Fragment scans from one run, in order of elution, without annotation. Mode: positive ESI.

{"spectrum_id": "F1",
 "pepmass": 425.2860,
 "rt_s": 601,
 "mass_to_charge": [81.072,109.101,149.095,165.092,177.090,191.108,203.140,376.269,376.774,425.285],
 "rel_int": [1,2,2,8,1,1,1,2,2,100]}

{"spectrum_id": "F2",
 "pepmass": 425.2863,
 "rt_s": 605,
 "mass_to_charge": [165.089,166.094,177.090,183.039,245.150,324.286,345.272,405.340,423.304,425.285],
 "rel_int": [22,5,3,3,2,2,3,2,2,100]}

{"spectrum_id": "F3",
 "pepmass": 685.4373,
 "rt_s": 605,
 "mass_to_charge": [137.129,313.270,336.277,339.285,529.415,529.918,530.926,682.430,683.490,685.432],
 "rel_int": [4,4,6,12,10,9,4,6,4,100]}

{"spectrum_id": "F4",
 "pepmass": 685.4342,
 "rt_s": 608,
 "mass_to_charge": [184.071,282.279,314.276,355.263,367.285,369.195,380.272,529.421,683.475,685.436],
 "rel_int": [4,4,4,5,5,5,4,5,6,100]}

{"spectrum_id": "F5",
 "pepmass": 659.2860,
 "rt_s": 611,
 "mass_to_charge": [339.286,340.290,341.290,439.199,495.260,656.384,657.439,657.470,657.537,659.289],
 "rel_int": [24,9,3,4,4,4,7,9,6,100]}

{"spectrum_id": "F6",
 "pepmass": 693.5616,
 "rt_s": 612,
 "mass_to_charge": [184.066,339.288,379.280,581.239,601.512,637.303,690.465,691.443,691.498,693.563],
 "rel_int": [3,5,4,4,3,3,3,4,8,100]}

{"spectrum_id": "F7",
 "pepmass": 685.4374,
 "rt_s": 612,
 "mass_to_charge": [155.105,313.270,351.294,367.280,368.282,583.477,661.439,682.489,683.466,685.437],
 "rel_int": [4,4,3,4,3,4,4,5,10,100]}

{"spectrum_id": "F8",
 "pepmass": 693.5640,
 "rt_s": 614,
 "mass_to_charge": [339.286,353.264,354.265,379.280,551.506,637.305,690.511,691.411,691.515,693.562],
 "rel_int": [6,3,2,5,1,2,1,3,5,100]}

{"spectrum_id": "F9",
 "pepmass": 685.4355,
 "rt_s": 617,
 "mass_to_charge": [313.272,331.005,339.285,340.275,352.286,365.301,366.303,367.302,683.455,685.435],
 "rel_int": [5,4,16,4,4,44,27,4,5,100]}

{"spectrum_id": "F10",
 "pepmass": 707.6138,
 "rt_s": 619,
 "mass_to_charge": [184.072,185.072,186.074,351.287,363.287,365.301,366.303,563.501,704.575,705.594],
 "rel_int": [56,5,5,7,6,100,23,5,6,17]}

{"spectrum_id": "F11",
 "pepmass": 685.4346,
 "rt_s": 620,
 "mass_to_charge": [339.282,340.285,351.285,352.293,365.302,366.306,367.310,682.429,683.490,685.436],
 "rel_int": [11,10,6,4,21,15,4,3,5,100]}

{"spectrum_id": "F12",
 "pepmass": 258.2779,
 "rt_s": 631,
 "mass_to_charge": [119.085,228.104,239.259,243.108,258.278],
 "rel_int": [9,9,10,14,100]}

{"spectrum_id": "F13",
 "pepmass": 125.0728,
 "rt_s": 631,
 "mass_to_charge": [79.054,80.052,102.972,118.956],
 "rel_int": [88,92,100,72]}

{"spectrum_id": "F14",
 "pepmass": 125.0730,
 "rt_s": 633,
 "mass_to_charge": [80.054,84.961,115.962,116.971],
 "rel_int": [100,52,97,62]}

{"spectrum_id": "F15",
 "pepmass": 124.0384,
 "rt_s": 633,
 "mass_to_charge": [80.050,124.040],
 "rel_int": [6,100]}

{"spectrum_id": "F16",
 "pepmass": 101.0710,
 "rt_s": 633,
 "mass_to_charge": [89.080,98.010,101.073],
 "rel_int": [5,26,100]}

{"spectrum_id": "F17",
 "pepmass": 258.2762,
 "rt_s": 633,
 "mass_to_charge": [85.084,85.101,130.994,175.091,183.064,206.110,231.176,256.132,256.262,258.277],
 "rel_int": [9,6,9,6,5,5,7,6,6,100]}

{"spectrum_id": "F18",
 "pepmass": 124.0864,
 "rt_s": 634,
 "mass_to_charge": [101.990,124.087],
 "rel_int": [8,100]}

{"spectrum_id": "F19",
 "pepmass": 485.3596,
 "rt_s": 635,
 "mass_to_charge": [165.160,315.274,368.339,443.253,461.270,482.384,482.428,482.524,483.347,485.356],
 "rel_int": [4,4,5,6,5,14,6,5,60,100]}

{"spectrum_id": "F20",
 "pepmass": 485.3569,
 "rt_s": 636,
 "mass_to_charge": [137.063,203.063,207.174,283.170,283.710,425.316,482.363,482.835,483.343,485.360],
 "rel_int": [5,5,8,5,5,5,12,5,92,100]}

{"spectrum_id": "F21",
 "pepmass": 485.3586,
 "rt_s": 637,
 "mass_to_charge": [187.083,259.208,313.268,378.795,406.175,429.202,469.278,483.268,483.348,485.358],
 "rel_int": [6,5,6,5,7,11,5,9,63,100]}

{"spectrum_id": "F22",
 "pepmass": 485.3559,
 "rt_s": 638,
 "mass_to_charge": [145.055,267.136,283.176,313.273,315.213,429.211,464.313,482.411,483.346,485.353],
 "rel_int": [9,6,6,9,6,7,7,7,82,100]}

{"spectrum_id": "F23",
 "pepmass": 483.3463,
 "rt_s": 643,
 "mass_to_charge": [253.208,259.161,313.275,421.268,436.497,481.234,481.325,481.364,481.425,483.341],
 "rel_int": [6,5,6,6,7,5,9,14,6,100]}

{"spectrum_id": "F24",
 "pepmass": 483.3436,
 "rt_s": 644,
 "mass_to_charge": [130.055,310.320,313.267,445.399,465.466,480.401,480.540,481.242,481.358,483.340],
 "rel_int": [5,4,12,5,4,7,6,12,23,100]}

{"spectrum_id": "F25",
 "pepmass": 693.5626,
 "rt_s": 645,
 "mass_to_charge": [353.260,551.501,578.672,601.511,637.357,689.505,691.406,691.461,691.512,693.566],
 "rel_int": [5,7,3,2,2,2,2,7,4,100]}

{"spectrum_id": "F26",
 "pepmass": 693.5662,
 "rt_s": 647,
 "mass_to_charge": [124.998,125.072,353.269,355.254,552.507,651.398,690.424,691.445,691.516,693.565],
 "rel_int": [2,3,2,2,3,2,2,3,3,100]}

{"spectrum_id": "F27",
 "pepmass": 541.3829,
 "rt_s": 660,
 "mass_to_charge": [146.052,191.103,204.092,234.080,234.127,480.078,539.330,539.377,539.421,541.390],
 "rel_int": [5,23,6,8,11,6,31,19,11,100]}

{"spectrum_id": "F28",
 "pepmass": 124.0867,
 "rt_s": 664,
 "mass_to_charge": [115.964,124.087],
 "rel_int": [5,100]}

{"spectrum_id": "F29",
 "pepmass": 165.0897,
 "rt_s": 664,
 "mass_to_charge": [84.961,95.085,103.055,124.087,125.085,137.076,137.095,138.096,162.006,165.090],
 "rel_int": [5,5,3,22,13,5,8,5,4,100]}

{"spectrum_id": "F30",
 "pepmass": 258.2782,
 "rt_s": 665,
 "mass_to_charge": [134.983,149.060,203.143,230.134,258.278],
 "rel_int": [8,16,10,8,100]}

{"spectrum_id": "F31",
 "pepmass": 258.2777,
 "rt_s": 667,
 "mass_to_charge": [122.033,163.990,171.993,233.094,240.269,258.278],
 "rel_int": [8,8,8,8,7,100]}

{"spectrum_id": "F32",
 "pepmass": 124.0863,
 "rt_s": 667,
 "mass_to_charge": [116.969,124.086],
 "rel_int": [2,100]}

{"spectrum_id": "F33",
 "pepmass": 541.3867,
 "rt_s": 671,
 "mass_to_charge": [157.068,262.152,325.177,373.295,483.229,538.397,539.315,539.379,539.407,541.384],
 "rel_int": [5,4,5,6,6,5,24,14,11,100]}

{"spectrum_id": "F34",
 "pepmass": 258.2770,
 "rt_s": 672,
 "mass_to_charge": [113.961,118.066,129.086,143.055,186.110,239.229,248.157,258.277],
 "rel_int": [7,7,6,6,9,6,8,100]}

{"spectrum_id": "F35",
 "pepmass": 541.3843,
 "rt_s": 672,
 "mass_to_charge": [189.128,217.085,219.095,262.151,430.195,486.065,539.306,539.406,539.465,541.385],
 "rel_int": [4,5,6,14,4,5,14,5,4,100]}

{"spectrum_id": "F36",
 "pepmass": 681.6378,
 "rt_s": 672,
 "mass_to_charge": [337.302,365.297,367.317,368.324,369.328,538.522,663.474,679.412,679.455,679.545],
 "rel_int": [4,4,100,27,3,5,5,4,3,3]}

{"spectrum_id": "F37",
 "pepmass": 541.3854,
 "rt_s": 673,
 "mass_to_charge": [173.130,217.079,235.098,236.957,262.155,538.318,539.315,539.374,539.410,541.380],
 "rel_int": [5,7,7,6,5,10,28,12,13,100]}

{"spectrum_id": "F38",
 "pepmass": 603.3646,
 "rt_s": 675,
 "mass_to_charge": [215.110,301.218,407.275,554.927,567.470,587.497,600.470,601.397,601.483,603.366],
 "rel_int": [2,3,2,2,3,2,7,6,12,100]}

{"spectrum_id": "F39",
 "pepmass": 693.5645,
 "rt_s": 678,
 "mass_to_charge": [184.073,314.219,355.264,490.407,551.512,691.437,691.495,691.542,691.601,693.565],
 "rel_int": [4,3,5,3,9,5,8,8,4,100]}

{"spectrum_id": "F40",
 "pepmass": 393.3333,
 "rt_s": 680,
 "mass_to_charge": [83.086,126.090,159.088,167.051,333.165,353.257,373.356,375.349,391.323,393.333],
 "rel_int": [7,8,12,8,7,6,8,10,8,100]}

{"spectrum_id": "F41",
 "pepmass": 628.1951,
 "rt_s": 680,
 "mass_to_charge": [223.062,225.041,285.009,299.060,355.069,356.062,357.070,371.102,372.099,445.123],
 "rel_int": [60,35,38,72,69,22,32,100,42,31]}

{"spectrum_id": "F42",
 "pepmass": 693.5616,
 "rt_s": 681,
 "mass_to_charge": [101.078,329.248,353.264,355.273,367.313,551.494,690.522,691.415,691.496,693.567],
 "rel_int": [4,4,4,7,3,4,4,4,8,100]}

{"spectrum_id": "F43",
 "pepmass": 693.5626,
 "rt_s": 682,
 "mass_to_charge": [353.266,355.266,373.276,374.274,551.503,690.507,690.566,691.421,691.525,693.561],
 "rel_int": [5,10,6,4,14,8,7,7,9,100]}

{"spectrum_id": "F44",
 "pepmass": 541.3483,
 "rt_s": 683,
 "mass_to_charge": [234.082,283.280,300.285,485.291,538.313,539.320,539.343,539.390,539.471,541.350],
 "rel_int": [5,3,3,5,6,7,7,4,3,100]}

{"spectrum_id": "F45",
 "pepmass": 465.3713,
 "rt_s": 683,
 "mass_to_charge": [95.060,97.028,187.149,323.714,425.352,462.363,463.226,463.336,463.383,465.367],
 "rel_int": [4,4,6,4,4,4,4,10,6,100]}

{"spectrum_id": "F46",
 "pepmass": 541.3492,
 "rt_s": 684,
 "mass_to_charge": [175.073,186.075,234.085,235.088,300.288,538.311,538.423,539.324,539.367,541.350],
 "rel_int": [3,2,7,4,2,5,2,2,2,100]}

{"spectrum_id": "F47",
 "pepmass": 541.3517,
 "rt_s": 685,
 "mass_to_charge": [234.084,235.090,236.097,253.198,282.288,300.285,485.286,538.308,539.303,541.349],
 "rel_int": [18,4,3,2,3,4,2,3,5,100]}

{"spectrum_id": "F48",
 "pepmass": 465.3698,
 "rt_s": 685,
 "mass_to_charge": [95.086,127.077,270.242,304.273,427.365,435.370,440.786,445.317,454.814,465.372],
 "rel_int": [4,4,4,4,5,6,5,4,4,100]}

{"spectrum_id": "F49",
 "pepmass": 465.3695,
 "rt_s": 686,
 "mass_to_charge": [121.065,126.090,175.147,186.137,315.230,397.241,444.805,446.186,463.349,465.369],
 "rel_int": [4,5,4,4,5,5,6,6,14,100]}

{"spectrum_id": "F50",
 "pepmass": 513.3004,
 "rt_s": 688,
 "mass_to_charge": [133.080,202.098,209.123,291.139,339.286,457.235,458.230,510.376,511.375,513.302],
 "rel_int": [2,3,2,2,2,3,2,2,2,100]}

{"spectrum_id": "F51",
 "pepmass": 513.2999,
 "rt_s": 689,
 "mass_to_charge": [135.045,202.094,235.072,237.235,303.142,306.308,457.235,458.235,511.340,513.300],
 "rel_int": [3,4,3,3,4,3,5,3,5,100]}

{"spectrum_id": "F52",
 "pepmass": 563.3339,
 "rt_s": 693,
 "mass_to_charge": [97.102,123.120,264.267,543.470,548.543,560.465,560.535,561.365,561.481,563.332],
 "rel_int": [5,5,12,15,10,13,5,10,31,100]}

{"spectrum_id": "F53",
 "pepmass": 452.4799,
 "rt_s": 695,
 "mass_to_charge": [98.982,198.244,228.234,256.259,271.197,284.895,289.070,314.069,413.269,452.480],
 "rel_int": [3,2,4,3,2,3,3,4,5,100]}

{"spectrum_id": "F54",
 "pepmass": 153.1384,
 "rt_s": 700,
 "mass_to_charge": [93.058,110.068,112.048,125.069,153.136],
 "rel_int": [11,11,5,15,100]}

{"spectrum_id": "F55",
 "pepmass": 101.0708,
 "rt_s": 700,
 "mass_to_charge": [98.005,101.070],
 "rel_int": [8,100]}

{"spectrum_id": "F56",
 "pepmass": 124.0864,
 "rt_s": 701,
 "mass_to_charge": [83.062,124.086],
 "rel_int": [3,100]}

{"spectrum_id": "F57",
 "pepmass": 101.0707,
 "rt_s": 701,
 "mass_to_charge": [88.005,88.997,101.072],
 "rel_int": [7,6,100]}

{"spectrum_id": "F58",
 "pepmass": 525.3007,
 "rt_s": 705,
 "mass_to_charge": [131.070,233.062,411.150,468.232,469.244,470.241,522.592,523.369,523.596,525.300],
 "rel_int": [3,8,4,8,7,4,34,3,8,100]}

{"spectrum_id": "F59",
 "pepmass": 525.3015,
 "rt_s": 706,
 "mass_to_charge": [216.019,274.101,300.285,468.229,469.243,505.426,522.595,523.459,523.600,525.299],
 "rel_int": [4,3,3,5,10,3,13,4,11,100]}

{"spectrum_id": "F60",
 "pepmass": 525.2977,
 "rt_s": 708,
 "mass_to_charge": [159.034,233.058,429.335,468.222,485.387,486.381,522.596,523.510,523.603,525.296],
 "rel_int": [4,4,4,3,4,5,51,4,29,100]}

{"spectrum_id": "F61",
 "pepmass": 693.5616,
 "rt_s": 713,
 "mass_to_charge": [353.266,551.496,552.533,553.540,589.527,690.557,691.413,691.444,691.496,693.562],
 "rel_int": [5,6,16,5,3,6,5,6,10,100]}

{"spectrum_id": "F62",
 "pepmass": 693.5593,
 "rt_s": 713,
 "mass_to_charge": [99.081,184.071,313.280,552.527,690.466,690.505,690.563,691.461,691.515,693.564],
 "rel_int": [5,8,4,18,5,4,8,9,10,100]}

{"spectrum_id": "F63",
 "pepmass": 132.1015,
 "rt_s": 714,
 "mass_to_charge": [86.097,111.021,121.969,132.099],
 "rel_int": [100,8,4,57]}

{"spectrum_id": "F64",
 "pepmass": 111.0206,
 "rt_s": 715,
 "mass_to_charge": [79.000,80.002,85.075,88.006,97.003,101.011,106.014,109.016],
 "rel_int": [75,48,24,56,19,34,100,35]}

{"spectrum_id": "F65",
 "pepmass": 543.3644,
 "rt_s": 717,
 "mass_to_charge": [167.065,300.286,526.466,540.536,541.325,541.392,541.432,541.471,541.549,543.366],
 "rel_int": [8,7,8,12,10,23,12,8,11,100]}

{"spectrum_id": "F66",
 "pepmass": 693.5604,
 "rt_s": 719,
 "mass_to_charge": [184.072,551.511,552.540,623.419,689.517,690.482,690.563,691.472,691.513,693.564],
 "rel_int": [25,15,8,7,6,14,15,15,18,100]}

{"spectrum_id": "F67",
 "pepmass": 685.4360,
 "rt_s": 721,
 "mass_to_charge": [184.076,331.264,440.205,666.466,681.517,682.542,683.389,683.477,683.550,685.434],
 "rel_int": [3,3,2,2,2,3,2,4,6,100]}

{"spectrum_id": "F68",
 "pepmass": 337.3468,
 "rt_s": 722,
 "mass_to_charge": [97.098,109.100,135.114,189.054,198.192,230.129,315.057,335.276,335.309,337.346],
 "rel_int": [9,16,11,10,12,11,8,9,14,100]}

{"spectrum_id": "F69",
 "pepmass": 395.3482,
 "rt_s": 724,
 "mass_to_charge": [133.102,195.854,281.221,282.310,331.180,344.143,354.781,364.306,395.347],
 "rel_int": [7,4,7,6,12,6,9,5,100]}

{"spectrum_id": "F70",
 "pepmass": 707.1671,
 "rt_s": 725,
 "mass_to_charge": [223.062,300.057,371.105,372.102,373.097,447.117,703.514,703.555,705.505,707.170],
 "rel_int": [11,11,13,15,25,16,11,9,10,100]}

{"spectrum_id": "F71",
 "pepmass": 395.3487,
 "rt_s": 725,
 "mass_to_charge": [193.194,226.946,227.176,234.113,253.104,275.263,349.249,356.156,393.160,395.349],
 "rel_int": [12,8,7,3,3,7,5,4,4,100]}

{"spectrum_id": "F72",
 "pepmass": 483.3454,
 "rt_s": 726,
 "mass_to_charge": [106.069,217.052,224.140,268.298,312.263,313.279,343.143,468.310,469.314,481.508],
 "rel_int": [52,45,52,44,50,48,48,100,50,55]}

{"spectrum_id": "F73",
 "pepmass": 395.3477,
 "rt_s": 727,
 "mass_to_charge": [85.103,99.118,159.115,200.065,213.040,221.048,223.097,280.177,365.707,395.352],
 "rel_int": [9,9,14,9,9,17,11,9,10,100]}

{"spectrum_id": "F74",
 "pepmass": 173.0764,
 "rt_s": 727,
 "mass_to_charge": [85.039,130.061,131.063,151.929,173.080],
 "rel_int": [13,12,8,5,100]}

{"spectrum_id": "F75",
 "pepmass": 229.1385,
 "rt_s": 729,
 "mass_to_charge": [124.089,145.953,148.092,171.073,172.085,186.964,207.934,215.088,229.140],
 "rel_int": [8,13,11,4,10,7,9,9,100]}

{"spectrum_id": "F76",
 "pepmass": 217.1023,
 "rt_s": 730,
 "mass_to_charge": [107.092,163.083,174.957,198.118,217.103],
 "rel_int": [12,9,15,10,100]}

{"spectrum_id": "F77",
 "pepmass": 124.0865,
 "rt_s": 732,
 "mass_to_charge": [123.053,123.091,123.865,124.038,124.086],
 "rel_int": [2,15,1,18,100]}

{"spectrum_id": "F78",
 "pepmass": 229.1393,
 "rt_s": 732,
 "mass_to_charge": [130.108,165.957,182.117,229.139],
 "rel_int": [7,8,7,100]}

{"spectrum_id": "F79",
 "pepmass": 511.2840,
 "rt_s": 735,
 "mass_to_charge": [135.119,142.938,144.931,165.125,319.261,443.386,508.385,508.538,508.589,509.561],
 "rel_int": [15,100,21,14,23,14,17,56,24,25]}

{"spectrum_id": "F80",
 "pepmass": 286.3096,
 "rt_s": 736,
 "mass_to_charge": [85.101,100.075,174.992,215.192,222.861,234.893,243.881,261.891,264.897,286.308],
 "rel_int": [7,7,6,7,5,6,6,15,5,100]}

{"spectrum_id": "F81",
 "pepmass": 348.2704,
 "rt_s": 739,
 "mass_to_charge": [106.064,159.132,214.051,307.281,309.683,331.306,337.169,337.721,343.309,346.255],
 "rel_int": [100,12,11,12,11,15,14,10,15,9]}

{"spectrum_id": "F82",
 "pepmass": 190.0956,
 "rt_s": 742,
 "mass_to_charge": [96.900,122.961,149.080,167.949,172.085,178.053,190.099],
 "rel_int": [9,8,5,8,17,13,100]}

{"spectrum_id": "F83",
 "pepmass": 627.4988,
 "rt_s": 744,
 "mass_to_charge": [247.166,331.260,607.403,607.465,609.486,624.466,625.358,625.427,625.479,627.495],
 "rel_int": [5,9,5,6,11,29,6,13,100,90]}

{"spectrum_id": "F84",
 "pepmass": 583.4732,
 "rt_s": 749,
 "mass_to_charge": [121.105,235.129,339.285,543.405,563.542,580.641,581.345,581.409,581.445,583.468],
 "rel_int": [6,13,7,6,8,7,7,31,23,100]}

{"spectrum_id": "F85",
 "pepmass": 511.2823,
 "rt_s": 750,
 "mass_to_charge": [142.937,160.947,205.195,226.154,256.259,445.664,459.350,490.470,508.547,509.563],
 "rel_int": [100,16,15,14,20,14,22,18,59,22]}

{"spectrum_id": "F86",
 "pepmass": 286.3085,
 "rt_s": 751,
 "mass_to_charge": [201.866,208.871,215.881,243.882,251.909,257.884,261.893,262.892,284.288,286.310],
 "rel_int": [6,7,6,11,6,6,20,8,8,100]}

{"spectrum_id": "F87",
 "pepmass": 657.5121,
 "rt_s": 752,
 "mass_to_charge": [116.061,147.123,149.093,161.130,237.114,279.230,349.250,377.279,616.689,655.527],
 "rel_int": [6,9,5,6,6,10,6,7,6,100]}

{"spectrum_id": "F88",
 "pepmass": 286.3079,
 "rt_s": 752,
 "mass_to_charge": [149.015,220.871,230.892,231.881,233.908,241.139,261.896,263.895,279.908,286.309],
 "rel_int": [4,7,5,6,8,5,26,5,7,100]}

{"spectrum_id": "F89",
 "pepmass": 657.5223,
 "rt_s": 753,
 "mass_to_charge": [101.072,106.065,121.101,125.083,409.271,654.470,654.538,654.608,655.522,657.527],
 "rel_int": [7,5,4,6,4,6,8,5,80,100]}

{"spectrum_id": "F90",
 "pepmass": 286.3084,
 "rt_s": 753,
 "mass_to_charge": [233.903,243.852,255.123,261.868,262.900,263.892,279.907,283.038,284.296,286.308],
 "rel_int": [14,8,6,7,7,6,11,7,6,100]}

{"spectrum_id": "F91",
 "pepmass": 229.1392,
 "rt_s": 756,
 "mass_to_charge": [119.977,149.069,150.058,163.963,172.089,182.082,186.981,229.141],
 "rel_int": [9,5,4,7,4,6,7,100]}

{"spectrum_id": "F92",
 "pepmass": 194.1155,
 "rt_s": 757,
 "mass_to_charge": [122.068,133.084,135.042,136.097,152.016],
 "rel_int": [49,49,100,37,35]}

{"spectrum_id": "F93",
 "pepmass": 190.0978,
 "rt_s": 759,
 "mass_to_charge": [160.096,163.123,172.071,173.101,190.097],
 "rel_int": [11,6,9,17,100]}

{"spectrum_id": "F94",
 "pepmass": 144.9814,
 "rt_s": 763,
 "mass_to_charge": [85.041,102.056,121.967,123.964,129.030,131.964,132.959,134.102,144.980],
 "rel_int": [19,7,100,27,4,25,7,8,77]}

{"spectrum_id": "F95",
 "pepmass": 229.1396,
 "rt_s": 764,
 "mass_to_charge": [121.976,153.092,163.964,186.977,203.066,211.130,229.141],
 "rel_int": [8,13,8,20,8,7,100]}

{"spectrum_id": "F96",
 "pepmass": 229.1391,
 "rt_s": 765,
 "mass_to_charge": [121.971,149.070,168.981,186.945,188.115,229.139],
 "rel_int": [7,7,10,9,7,100]}

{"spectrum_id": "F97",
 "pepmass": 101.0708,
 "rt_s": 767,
 "mass_to_charge": [98.011,101.070],
 "rel_int": [5,100]}

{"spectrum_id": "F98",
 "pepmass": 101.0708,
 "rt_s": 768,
 "mass_to_charge": [100.076,101.070],
 "rel_int": [27,100]}

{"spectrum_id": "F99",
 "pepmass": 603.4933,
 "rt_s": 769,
 "mass_to_charge": [115.076,243.213,279.228,337.260,585.496,587.505,600.470,601.407,601.515,603.485],
 "rel_int": [12,15,12,12,20,18,14,12,100,80]}

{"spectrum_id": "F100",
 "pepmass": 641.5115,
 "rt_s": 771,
 "mass_to_charge": [145.062,237.218,280.267,294.242,312.263,330.276,399.282,623.511,639.515,641.515],
 "rel_int": [17,36,17,25,15,16,15,24,17,100]}

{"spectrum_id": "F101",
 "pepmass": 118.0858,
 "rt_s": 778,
 "mass_to_charge": [107.021,118.085],
 "rel_int": [9,100]}

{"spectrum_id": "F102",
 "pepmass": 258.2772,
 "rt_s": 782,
 "mass_to_charge": [85.101,90.063,90.977,108.988,150.097,212.110,233.893,239.150,244.157,258.277],
 "rel_int": [4,3,22,4,4,6,3,4,3,100]}

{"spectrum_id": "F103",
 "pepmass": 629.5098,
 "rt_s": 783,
 "mass_to_charge": [185.133,242.007,267.130,447.429,611.521,612.513,626.488,626.558,627.496,629.512],
 "rel_int": [3,3,2,2,4,3,12,7,99,100]}

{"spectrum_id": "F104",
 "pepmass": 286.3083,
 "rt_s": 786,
 "mass_to_charge": [116.966,175.112,192.872,211.885,215.897,233.898,243.891,261.888,279.907,286.307],
 "rel_int": [10,8,9,9,9,8,8,9,27,100]}

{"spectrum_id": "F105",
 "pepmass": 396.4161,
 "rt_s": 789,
 "mass_to_charge": [111.115,135.121,144.146,158.964,189.004,251.172,251.199,317.157,351.234,396.417],
 "rel_int": [5,7,5,10,4,4,7,5,8,100]}

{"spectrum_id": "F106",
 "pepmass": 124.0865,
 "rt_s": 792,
 "mass_to_charge": [83.062,124.086],
 "rel_int": [2,100]}

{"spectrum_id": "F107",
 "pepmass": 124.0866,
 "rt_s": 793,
 "mass_to_charge": [123.056,123.093,123.962,124.041,124.087],
 "rel_int": [4,13,4,8,100]}

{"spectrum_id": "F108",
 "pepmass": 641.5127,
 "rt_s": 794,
 "mass_to_charge": [185.160,339.282,437.256,638.545,638.626,639.423,639.457,639.496,639.531,641.517],
 "rel_int": [11,11,12,14,12,11,12,20,18,100]}

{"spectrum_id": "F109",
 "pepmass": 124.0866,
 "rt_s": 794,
 "mass_to_charge": [123.094,124.038,124.086,124.109],
 "rel_int": [14,31,100,6]}

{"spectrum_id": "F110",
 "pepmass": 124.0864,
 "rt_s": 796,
 "mass_to_charge": [123.091,124.038,124.087],
 "rel_int": [8,22,100]}

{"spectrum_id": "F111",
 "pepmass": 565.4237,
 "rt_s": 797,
 "mass_to_charge": [173.094,258.157,264.266,265.257,282.277,330.250,405.375,544.507,562.445,565.423],
 "rel_int": [25,32,37,10,20,21,21,16,10,100]}

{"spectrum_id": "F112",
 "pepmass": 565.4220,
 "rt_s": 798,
 "mass_to_charge": [173.091,258.157,264.267,265.251,282.278,310.309,330.252,405.370,547.508,565.422],
 "rel_int": [13,11,8,10,13,8,12,8,6,100]}

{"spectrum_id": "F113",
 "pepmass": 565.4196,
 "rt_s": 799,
 "mass_to_charge": [173.092,243.135,258.157,259.159,264.263,282.275,310.306,330.252,405.375,565.420],
 "rel_int": [18,9,8,9,12,18,21,29,9,100]}

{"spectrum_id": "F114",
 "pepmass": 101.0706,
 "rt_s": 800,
 "mass_to_charge": [100.073,100.761,100.973,101.070],
 "rel_int": [16,6,10,100]}

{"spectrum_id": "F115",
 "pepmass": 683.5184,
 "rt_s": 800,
 "mass_to_charge": [309.236,315.271,376.260,533.409,679.458,680.479,680.569,681.481,681.539,683.524],
 "rel_int": [4,5,5,4,6,11,4,8,15,100]}

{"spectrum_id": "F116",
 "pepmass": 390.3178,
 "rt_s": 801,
 "mass_to_charge": [79.050,106.065,107.062,143.987,192.146,263.198,356.343,365.306,373.070,373.264],
 "rel_int": [7,100,8,7,3,4,3,3,4,4]}

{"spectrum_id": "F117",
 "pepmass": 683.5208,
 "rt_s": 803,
 "mass_to_charge": [116.076,189.175,263.175,403.286,541.474,589.562,680.486,680.956,681.533,683.523],
 "rel_int": [4,5,3,4,6,3,12,4,9,100]}

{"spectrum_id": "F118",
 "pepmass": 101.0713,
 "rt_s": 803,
 "mass_to_charge": [100.074,100.509,101.072],
 "rel_int": [14,4,100]}

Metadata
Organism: Mus musculus
Acquired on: maXis
Preparation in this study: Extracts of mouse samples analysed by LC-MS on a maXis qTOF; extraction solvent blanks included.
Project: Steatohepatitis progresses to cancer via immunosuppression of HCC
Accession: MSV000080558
